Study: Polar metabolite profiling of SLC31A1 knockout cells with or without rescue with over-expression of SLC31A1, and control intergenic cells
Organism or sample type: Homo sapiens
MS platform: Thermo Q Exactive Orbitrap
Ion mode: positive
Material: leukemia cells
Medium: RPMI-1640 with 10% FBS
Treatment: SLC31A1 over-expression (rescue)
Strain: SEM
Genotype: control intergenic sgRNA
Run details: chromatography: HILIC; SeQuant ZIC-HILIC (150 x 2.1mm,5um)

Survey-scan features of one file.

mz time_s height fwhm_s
187.071 359 5.0e6 19
86.096 360 5.1e7 21
92.110 360 1.7e7 13
133.105 360 1.3e7 40
231.098 362 5.5e6 30
118.086 364 5.5e8 22
119.090 365 3.2e7 11
118.082 365 4.7e6 16
118.083 365 4.1e6 13
133.072 368 8.6e6 8
155.054 373 1.1e7 16
133.072 373 9.4e6 10
90.055 378 3.2e7 11
83.060 378 5.2e6 27
104.053 378 3.5e6 10
188.071 379 2.6e7 19
205.097 379 2.5e7 19
156.072 381 5.6e7 21
150.058 381 5.1e7 22
133.032 381 1.3e7 22
109.063 381 3.7e6 21
138.049 387 1.7e7 22
120.065 389 1.0e7 35
143.081 389 9.9e6 6
125.071 389 4.7e6 16
90.055 390 4.9e7 22
102.055 390 1.4e7 32
90.091 390 8.2e6 13
123.055 394 8.5e6 10
143.081 395 1.1e7 5
155.081 395 5.9e6 24
125.071 395 5.5e6 18
159.076 397 1.3e8 33
73.065 397 1.2e7 14
141.066 398 1.0e8 17
90.055 402 3.4e7 13
132.102 405 7.7e6 38
83.060 405 4.6e6 46
227.086 411 5.1e6 14
144.982 413 8.0e6 57
